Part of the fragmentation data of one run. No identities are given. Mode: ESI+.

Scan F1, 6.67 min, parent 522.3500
peak;Mass;height
1;184.0213;6836
2;185.0068;3040
3;185.9998;1942
4;375.2987;267
5;457.3840;1091
6;458.3714;1043
7;467.3370;968
8;468.3451;957
9;485.3835;1841
10;486.3711;1965
11;502.3010;343
12;503.3953;2629
13;504.3115;10000

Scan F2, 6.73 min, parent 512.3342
peak;Mass;height
1;184.0107;1476
2;327.2151;341
3;494.3522;10000
4;495.3875;1172

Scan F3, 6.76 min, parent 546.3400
peak;Mass;height
1;104.1068;4009
2;105.1102;1213
3;184.0734;10000
4;185.0770;3630
5;186.0778;2239
6;528.3350;745
7;546.3458;1815

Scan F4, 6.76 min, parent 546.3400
peak;Mass;height
1;184.0016;3567
2;185.0119;1182
3;186.0898;439
4;526.4629;431
5;527.3068;10000
6;528.2840;9077
7;529.3033;3098

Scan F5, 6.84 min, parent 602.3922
peak;Mass;height
1;298.7707;224
2;416.4805;247
3;417.3059;267
4;459.4015;203
5;502.9129;820
6;542.3142;2145
7;544.3494;10000
8;558.4429;239
9;566.6115;303
10;567.3953;279
11;572.8962;226
12;584.3705;1448
13;585.4346;3269
14;593.2774;551
15;594.1312;2205

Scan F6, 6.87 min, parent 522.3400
peak;Mass;height
1;104.1069;4224
2;105.1102;1266
3;184.0735;10000
4;185.0770;3499
5;186.0778;2452
6;339.2803;201
7;504.3358;803
8;522.3461;1431

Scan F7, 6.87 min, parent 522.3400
peak;Mass;height
1;184.0378;2773
2;185.0382;980
3;186.1087;598
4;502.4060;475
5;503.3866;4131
6;504.3565;10000

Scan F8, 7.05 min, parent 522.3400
peak;Mass;height
1;104.1069;4343
2;105.1103;1530
3;167.9799;1260
4;184.0735;10000
5;185.0771;3677
6;186.0778;2771
7;339.2806;254
8;461.2042;5923
9;479.2170;236
10;504.3359;1672
11;522.3459;5483

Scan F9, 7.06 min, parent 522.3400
peak;Mass;height
1;183.9954;1609
2;184.9788;770
3;186.0093;593
4;461.1559;4626
5;486.3784;458
6;502.2429;431
7;503.3613;502
8;504.2722;10000

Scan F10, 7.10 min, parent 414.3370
peak;Mass;height
1;301.1414;244
2;414.3370;10000

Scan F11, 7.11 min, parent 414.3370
peak;Mass;height
1;271.0410;388
2;301.1198;434
3;396.3796;1216
4;397.2366;10000

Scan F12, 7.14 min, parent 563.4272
peak;Mass;height
1;247.1671;1188
2;283.1881;252
3;339.2507;10000
4;563.4283;3657

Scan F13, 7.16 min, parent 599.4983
peak;Mass;height
1;273.2324;2575
2;318.3575;887
3;319.3724;1350
4;375.2441;1657
5;470.2044;8755
6;485.3359;591
7;501.1752;855
8;514.4379;640
9;517.3220;1661
10;526.1999;5439
11;538.4079;1107
12;539.4901;1176
13;541.3694;1133
14;564.4547;1021
15;580.4907;2898
16;581.4658;10000
17;582.4473;2581
18;590.8041;539

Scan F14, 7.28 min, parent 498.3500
peak;Mass;height
1;104.1069;365
2;184.0733;10000
3;185.0769;4407
4;186.0777;3542
5;480.3360;347

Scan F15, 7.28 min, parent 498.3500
peak;Mass;height
1;184.0119;9219
2;185.0132;4507
3;186.0086;2366
4;478.3185;637
5;479.3240;3872
6;480.2883;10000

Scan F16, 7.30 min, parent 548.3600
peak;Mass;height
1;184.0001;2856
2;184.9905;1039
3;185.9926;419
4;528.3349;379
5;529.3166;6621
6;530.2966;10000

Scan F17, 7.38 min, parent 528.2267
peak;Mass;height
1;96.0806;10000
2;387.2896;529
3;469.2716;481
4;528.2278;1522

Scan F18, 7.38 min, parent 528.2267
peak;Mass;height
1;181.1478;216
2;184.0435;228
3;215.1067;307
4;241.1623;1791
5;271.2903;510
6;313.2790;231
7;322.1428;1046
8;335.1130;226
9;377.0656;1503
10;378.2063;4072
11;387.2889;10000
12;433.1413;1346
13;448.2834;1742
14;469.2435;3425
15;472.1482;4600
16;509.3696;508
17;510.3142;5063
18;511.4116;807

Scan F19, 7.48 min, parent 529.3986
peak;Mass;height
1;124.8966;231
2;184.0147;10000
3;184.9929;2025
4;511.3689;2949
5;512.3681;8198

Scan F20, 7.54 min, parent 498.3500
peak;Mass;height
1;104.1069;4045
2;105.1102;1311
3;184.0735;10000
4;185.0771;3667
5;186.0778;2512
6;479.3314;291
7;480.3352;934
8;498.3458;2388

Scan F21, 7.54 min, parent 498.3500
peak;Mass;height
1;104.0504;762
2;105.0440;328
3;184.0059;3071
4;185.0249;1212
5;186.0327;346
6;478.4197;384
7;479.3125;10000
8;480.2846;5493

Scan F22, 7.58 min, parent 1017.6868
peak;Mass;height
1;104.1069;1501
2;124.9998;286
3;184.0735;10000
4;478.3299;410
5;496.3405;2656
6;522.3564;636

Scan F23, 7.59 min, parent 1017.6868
peak;Mass;height
1;478.2443;1752
2;496.2602;10000
3;504.2877;1149
4;510.3033;789
5;522.2551;9097
6;536.2797;599
7;625.3484;2971
8;679.3069;620
9;958.5381;239

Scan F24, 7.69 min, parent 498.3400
peak;Mass;height
1;104.1068;4443
2;105.1101;1539
3;106.1102;200
4;184.0733;10000
5;185.0769;4119
6;186.0777;3013
7;315.2794;305
8;480.3358;961
9;498.3456;1899

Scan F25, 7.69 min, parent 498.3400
peak;Mass;height
1;104.0131;878
2;105.0184;334
3;183.9927;2756
4;185.0135;1203
5;185.9865;622
6;478.2837;448
7;479.3175;4968
8;480.2781;10000

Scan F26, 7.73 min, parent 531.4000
peak;Mass;height
1;104.1069;5098
2;105.1103;1549
3;184.0735;10000
4;185.0772;3718
5;186.0779;2751
6;513.3945;1521
7;531.4043;6392

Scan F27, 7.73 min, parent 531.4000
peak;Mass;height
1;184.0348;2883
2;185.0335;1099
3;186.0236;690
4;511.3614;407
5;512.4054;5229
6;513.3755;10000

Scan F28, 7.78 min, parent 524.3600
peak;Mass;height
1;184.0215;2554
2;184.9957;1095
3;186.0103;613
4;504.3416;428
5;505.3403;3696
6;506.3117;10000

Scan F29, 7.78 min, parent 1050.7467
peak;Mass;height
1;104.1070;5454
2;125.0000;337
3;184.0737;10000
4;185.0772;323
5;258.1106;361
6;504.3459;854
7;511.3896;851
8;522.3567;4521
9;523.3594;898
10;529.3998;4736
11;530.4031;774

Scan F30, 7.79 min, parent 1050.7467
peak;Mass;height
1;504.3151;1647
2;511.3646;1655
3;522.3158;10000
4;523.2994;233
5;528.5706;580
6;529.3827;9946
7;536.3379;598
8;543.3777;667
9;625.4131;2415
10;632.4713;2416

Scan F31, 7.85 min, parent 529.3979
peak;Mass;height
1;184.0539;2520
2;185.0212;475
3;511.3946;2112
4;512.3783;10000

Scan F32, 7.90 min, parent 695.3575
peak;Mass;height
1;184.1011;7417
2;269.1661;3475
3;307.2956;3739
4;320.3588;1746
5;402.8882;10000
6;427.4289;2886
7;509.5083;2918
8;511.1959;3972
9;532.4309;3106
10;552.4153;3674
11;554.7661;6074
12;632.2439;4482
13;635.4843;1767
14;637.2535;8680
15;639.3782;4958
16;649.1901;4432
17;652.3665;1888
18;677.5526;9777

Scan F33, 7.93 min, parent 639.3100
peak;Mass;height
1;337.0242;296
2;338.0272;305
3;339.0289;206
4;393.0873;471
5;394.0900;828
6;395.0914;641
7;471.1235;241
8;525.1796;210
9;526.1841;1447
10;527.1864;2751
11;582.2460;2223
12;583.2488;10000
13;639.3124;1682

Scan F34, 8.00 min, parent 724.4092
peak;Mass;height
1;193.2480;881
2;325.3371;920
3;364.7114;536
4;385.2929;893
5;458.2523;658
6;509.2329;864
7;559.1734;1137
8;630.5095;803
9;637.1675;6289
10;638.2292;10000
11;656.4699;586
12;659.3325;703
13;664.4506;680
14;675.4740;506
15;688.3624;1777
16;690.6462;1011
17;706.3410;7788
18;707.4875;1434

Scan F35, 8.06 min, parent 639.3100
peak;Mass;height
1;337.0234;256
2;338.0274;300
3;393.0880;407
4;394.0897;789
5;395.0920;624
6;470.1232;209
7;471.1240;253
8;526.1837;1274
9;527.1866;2910
10;582.2461;2321
11;583.2489;10000
12;639.3126;1776

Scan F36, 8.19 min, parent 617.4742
peak;Mass;height
1;335.1586;309
2;337.1907;10000
3;338.2035;492
4;339.2135;5778
5;532.2413;247
6;599.4218;819
7;600.3710;209

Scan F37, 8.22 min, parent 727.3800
peak;Mass;height
1;313.1154;206
2;369.1826;1198
3;557.2060;381
4;613.2692;3730
5;669.3313;10000
6;716.4682;205
7;727.3876;2563

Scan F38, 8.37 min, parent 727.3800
peak;Mass;height
1;176.0837;647
2;184.0734;906
3;300.2341;646
4;300.8286;620
5;318.8475;903
6;410.9366;671
7;544.8193;690
8;576.3607;664
9;613.2690;3589
10;625.7779;680
11;629.4063;1180
12;642.4234;1020
13;650.9521;636
14;669.3325;10000
15;670.3603;698
16;678.1057;639
17;681.7199;620
18;727.3839;1903

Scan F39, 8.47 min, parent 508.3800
peak;Mass;height
1;104.0206;10000
2;184.0472;1236
3;283.1304;307
4;431.2751;806
5;447.3992;208
6;449.3439;975
7;489.3280;543
8;490.3289;2233
9;491.2014;226

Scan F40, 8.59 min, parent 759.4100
peak;Mass;height
1;164.9208;833
2;184.0733;3855
3;185.0768;319
4;241.0626;630
5;245.0941;925
6;283.2635;462
7;284.2666;273
8;301.1563;334
9;342.0212;221
10;371.1990;515
11;401.2088;10000
12;416.0399;220
13;639.4605;652
14;645.2993;219
15;661.4400;1211
16;677.3995;296
17;701.3574;4434
18;703.4038;263

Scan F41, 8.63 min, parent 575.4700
peak;Mass;height
1;387.3764;600
2;389.2459;1026
3;403.2652;1925
4;425.3178;208
5;459.3828;263
6;461.2848;885
7;475.2946;299
8;521.3557;796
9;539.3360;1456
10;557.3629;10000

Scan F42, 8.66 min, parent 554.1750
peak;Mass;height
1;313.2408;505
2;321.1858;330
3;340.2392;1177
4;355.1047;566
5;365.2093;577
6;371.0551;10000
7;378.7348;919
8;380.3752;399
9;418.2753;908
10;472.3574;388
11;493.4700;456
12;496.3507;880
13;512.4445;345
14;518.9396;1958
15;524.1223;441
16;535.4836;2025
17;536.5421;4607
18;537.3709;2183

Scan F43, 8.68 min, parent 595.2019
peak;Mass;height
1;97.1009;6656
2;97.9920;4119
3;109.1019;4346
4;111.1171;4472
5;123.0824;3971
6;139.1118;5965
7;207.7653;3982
8;296.8622;9016
9;330.7901;4243
10;339.2510;4012
11;340.2522;5691
12;375.3593;9652
13;405.3738;8824
14;463.3782;7434
15;467.3900;4762
16;559.4692;8879
17;577.1134;5782
18;577.4864;10000

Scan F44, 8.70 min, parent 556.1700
peak;Mass;height
1;96.9017;8427
2;133.0852;10000
3;211.8487;7470
4;256.8567;6378
5;298.7074;8789
6;469.1393;8346
7;534.3619;8178
8;549.9893;9908

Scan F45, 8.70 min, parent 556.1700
peak;Mass;height
1;299.3447;1282
2;371.0779;6161
3;372.0871;2494
4;373.0850;10000
5;421.4330;745
6;471.1880;1631
7;496.3276;1295
8;497.3423;772
9;498.3271;1723
10;501.4934;1425
11;510.2714;1166
12;519.3501;1820
13;520.4468;1151
14;521.4024;1871
15;537.3729;5738
16;538.3148;8944
17;539.3613;8734
18;547.3871;1151

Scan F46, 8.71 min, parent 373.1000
peak;Mass;height
1;149.0450;475
2;266.9981;1208
3;267.9997;645
4;268.9966;4248
5;270.9763;325
6;281.0511;298
7;283.0484;924
8;283.2631;416
9;285.0102;2429
10;286.0102;1652
11;287.0070;9688
12;301.0596;494
13;341.0357;366
14;357.0679;10000

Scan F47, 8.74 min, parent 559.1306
peak;Mass;height
1;523.4516;63
2;540.4469;53
3;541.4612;163
4;559.1313;10000

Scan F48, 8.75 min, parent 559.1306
peak;Mass;height
1;317.2163;677
2;389.4215;598
3;397.3092;560
4;403.1772;580
5;415.4008;744
6;417.3383;743
7;425.2780;729
8;447.3563;711
9;461.3701;699
10;475.2366;600
11;489.2003;563
12;505.4372;967
13;522.4338;1813
14;523.3884;4668
15;540.3967;3975
16;541.3911;10000
17;549.7613;1385
18;550.4902;594

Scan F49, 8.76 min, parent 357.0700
peak;Mass;height
1;266.9991;830
2;267.9995;966
3;268.9962;2310
4;270.9741;206
5;285.0098;1721
6;286.0099;2085
7;287.0068;5308
8;341.0359;291
9;357.0675;10000

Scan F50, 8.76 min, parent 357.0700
peak;Mass;height
1;212.9842;229
2;225.2200;259
3;265.2719;627
4;267.0045;1562
5;267.9625;1780
6;268.9565;10000
7;269.9634;406
8;270.9212;1171
9;283.1493;941
10;284.9785;767
11;285.9566;1091
12;286.9125;4082
13;296.2004;613
14;297.1744;514
15;338.2452;228
16;339.1483;1526
17;340.9861;1497

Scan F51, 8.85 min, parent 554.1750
peak;Mass;height
1;249.2098;1115
2;295.1966;4807
3;296.1588;9048
4;297.2027;8687
5;298.2353;2622
6;313.3160;2563
7;314.3303;1106
8;315.2074;1664
9;371.0421;8506
10;493.2863;1820
11;494.2871;1572
12;504.9298;1860
13;511.3536;1013
14;518.5997;3149
15;519.2889;1086
16;535.6412;3821
17;536.4918;8013
18;537.4739;10000

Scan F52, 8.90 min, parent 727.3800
peak;Mass;height
1;184.1840;1438
2;471.1599;2839
3;551.2623;1317
4;585.2655;1577
5;607.3201;1237
6;628.5436;1342
7;629.3912;2668
8;640.6735;1575
9;641.4402;1434
10;642.3251;3584
11;647.2587;1284
12;667.4332;2876
13;668.5946;3599
14;669.4274;10000
15;691.4529;1174
16;708.6325;2163
17;709.4857;5981
18;710.4642;1998

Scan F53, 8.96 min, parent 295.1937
peak;Mass;height
1;109.0859;448
2;122.9424;365
3;137.0936;485
4;139.0736;488
5;149.1231;497
6;151.0114;471
7;173.9430;369
8;211.0797;657
9;213.0959;401
10;225.2158;395
11;235.0804;576
12;245.1989;1080
13;249.1974;429
14;253.2259;468
15;259.1902;739
16;263.1895;6787
17;277.1724;10000
18;278.2444;566

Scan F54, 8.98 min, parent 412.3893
peak;Mass;height
1;107.9666;1164
2;115.9419;1104
3;118.9363;846
4;124.0563;798
5;168.1675;859
6;189.0163;1835
7;197.8733;827
8;292.9086;944
9;301.1407;9705
10;301.8769;835
11;309.1700;890
12;327.2272;10000
13;370.1436;1308
14;385.7457;913
15;394.0975;823

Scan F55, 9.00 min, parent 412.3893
peak;Mass;height
1;265.1106;1143
2;279.0276;471
3;301.0667;10000
4;315.1316;484
5;327.1468;9697
6;343.1100;641
7;352.1877;1653
8;353.2296;1964
9;354.2226;1976
10;355.1946;578
11;367.2071;885
12;369.1201;502
13;370.2025;1997
14;371.1653;2846
15;376.1550;887
16;377.1137;1414
17;394.1151;6032
18;395.1924;5886

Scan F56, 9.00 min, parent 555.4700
peak;Mass;height
1;112.9692;3428
2;127.8760;3233
3;133.0859;8709
4;149.9821;3946
5;434.2389;3644
6;537.4255;6880
7;538.3704;10000
8;544.8992;3179

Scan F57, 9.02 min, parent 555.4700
peak;Mass;height
1;277.1884;498
2;285.2500;502
3;317.1281;624
4;319.2222;778
5;401.2866;538
6;457.3076;652
7;467.2798;831
8;470.1263;1740
9;473.1415;607
10;494.6682;710
11;495.2810;1642
12;496.1823;556
13;497.2234;3440
14;510.3659;610
15;519.2010;2341
16;537.2504;10000
17;538.3541;4656
18;546.6898;3486

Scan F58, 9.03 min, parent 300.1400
peak;Mass;height
1;70.0554;478
2;151.9766;457
3;169.0323;266
4;194.0635;316
5;201.9721;548
6;226.2046;339
7;237.2951;385
8;254.2719;501
9;257.1186;649
10;257.7650;262
11;264.2611;3718
12;267.2527;455
13;282.1846;5073
14;283.1740;10000
15;291.2588;293

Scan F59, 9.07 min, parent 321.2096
peak;Mass;height
1;97.0643;780
2;109.0870;592
3;123.0306;838
4;135.1052;634
5;149.0819;544
6;193.0424;561
7;195.1320;2771
8;233.0739;664
9;259.2027;651
10;261.1505;1814
11;263.2819;947
12;276.9933;807
13;279.2270;711
14;280.8667;543
15;285.2656;2651
16;302.3377;912
17;303.3073;10000
18;304.2267;880

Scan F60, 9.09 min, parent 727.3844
peak;Mass;height
1;327.1789;2491
2;328.3188;2617
3;428.8962;3584
4;444.3533;1627
5;506.2584;1227
6;546.4350;1786
7;548.5546;1597
8;624.3393;1805
9;629.4247;2438
10;651.6865;3423
11;664.3751;1548
12;667.3775;1423
13;668.4084;5117
14;669.5562;10000
15;683.5461;1459
16;691.5084;1525
17;709.6391;4932
18;710.5414;5684

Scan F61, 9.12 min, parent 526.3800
peak;Mass;height
1;104.1069;4331
2;105.1102;1290
3;184.0735;10000
4;185.0771;3574
5;186.0777;2372
6;343.3122;257
7;507.3641;216
8;508.3668;1153
9;526.3772;3066

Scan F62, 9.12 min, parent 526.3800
peak;Mass;height
1;183.9768;2522
2;185.0143;976
3;186.0104;534
4;506.3817;498
5;507.3192;4133
6;508.3141;10000

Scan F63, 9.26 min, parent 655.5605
peak;Mass;height
1;375.2170;748
2;377.0946;419
3;444.3271;1902
4;462.3535;318
5;524.3195;10000
6;579.3516;377
7;597.4116;598
8;637.6464;558
9;638.2823;895

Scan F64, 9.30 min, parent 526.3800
peak;Mass;height
1;104.1069;4373
2;105.1102;1366
3;184.0735;10000
4;185.0771;4011
5;186.0779;2700
6;343.3127;201
7;508.3671;1165
8;526.3771;3308

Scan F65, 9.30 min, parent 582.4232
peak;Mass;height
1;96.8716;923
2;104.1068;1401
3;106.1245;992
4;114.9248;957
5;124.1611;954
6;162.1442;923
7;283.2629;10000
8;283.8847;1145
9;297.1236;2614
10;300.8335;1392
11;345.1895;1117
12;353.1873;3243
13;354.1906;5943
14;358.3918;956
15;441.2588;946
16;477.7160;1047
17;521.7885;1216
18;526.2198;3690

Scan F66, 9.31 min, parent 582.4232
peak;Mass;height
1;283.3288;1644
2;353.2714;459
3;354.2661;1138
4;441.8056;643
5;465.3235;366
6;522.3880;713
7;524.3696;10000
8;525.3438;1292
9;526.2401;4338
10;527.2706;600
11;531.7116;322
12;546.4917;985
13;551.6816;471
14;562.4590;323
15;564.4073;4148
16;565.4501;6748
17;574.7258;358
18;582.4230;2417

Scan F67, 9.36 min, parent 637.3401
peak;Mass;height
1;165.0313;1389
2;229.0993;210
3;239.0835;225
4;241.0628;702
5;297.1254;1080
6;353.1879;9692
7;525.2198;2346
8;581.2823;9531
9;637.3417;10000

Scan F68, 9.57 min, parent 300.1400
peak;Mass;height
1;171.1947;1770
2;188.1241;1084
3;198.2088;1652
4;200.0252;1434
5;210.1821;1482
6;210.9913;1907
7;212.1920;1071
8;215.2340;1024
9;216.2097;1031
10;239.0949;1615
11;242.0412;1678
12;243.1890;1429
13;246.1175;1039
14;254.2073;2834
15;264.2801;1415
16;272.2855;2286
17;282.2488;10000
18;283.1849;8311

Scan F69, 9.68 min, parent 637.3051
peak;Mass;height
1;306.9172;753
2;336.9591;2153
3;356.1284;265
4;363.1962;384
5;392.9907;6150
6;413.0330;552
7;449.1191;525
8;469.0505;1338
9;525.1188;1557
10;552.4051;232
11;581.1751;10000
12;618.6284;232
13;619.3916;504

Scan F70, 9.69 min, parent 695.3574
peak;Mass;height
1;164.9207;1054
2;167.8209;813
3;177.0762;854
4;184.0730;2718
5;250.9685;744
6;295.1969;1523
7;383.1536;1878
8;416.4215;756
9;457.1926;10000
10;546.3444;832
11;599.2854;1039
12;621.3827;1246
13;637.4131;1070
14;658.8791;912
15;677.4088;2388

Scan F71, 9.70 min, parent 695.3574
peak;Mass;height
1;365.0803;2036
2;457.2685;6729
3;575.4330;845
4;585.5304;922
5;593.8926;1138
6;597.4902;3105
7;610.0214;3704
8;610.9642;858
9;620.6309;1015
10;621.5045;3301
11;635.3719;2883
12;636.3845;1427
13;637.4488;5396
14;639.4473;1231
15;659.6561;1200
16;676.6506;2051
17;677.4651;10000
18;678.4091;1792

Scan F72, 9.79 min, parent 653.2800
peak;Mass;height
1;328.9859;276
2;369.0901;1642
3;385.1356;243
4;447.0669;462
5;541.0764;1184
6;597.1249;10000
7;636.3433;284

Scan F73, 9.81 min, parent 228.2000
peak;Mass;height
1;95.1102;276
2;97.0879;354
3;109.0657;291
4;129.0358;241
5;151.1544;318
6;175.1188;4199
7;193.1284;10000
8;210.2017;1759
9;211.1506;9741

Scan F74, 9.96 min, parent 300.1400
peak;Mass;height
1;102.0948;692
2;145.0950;609
3;179.0973;566
4;186.0843;554
5;199.1849;828
6;200.0493;499
7;214.8620;617
8;226.2152;924
9;241.0098;1220
10;242.7600;663
11;255.2499;2059
12;257.2359;1225
13;265.2506;552
14;268.1955;1781
15;281.3378;1595
16;282.1555;10000
17;283.1438;9263
18;283.8704;1414

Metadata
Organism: Homo sapiens
Instrument: LTQ Velos ETD
Preparation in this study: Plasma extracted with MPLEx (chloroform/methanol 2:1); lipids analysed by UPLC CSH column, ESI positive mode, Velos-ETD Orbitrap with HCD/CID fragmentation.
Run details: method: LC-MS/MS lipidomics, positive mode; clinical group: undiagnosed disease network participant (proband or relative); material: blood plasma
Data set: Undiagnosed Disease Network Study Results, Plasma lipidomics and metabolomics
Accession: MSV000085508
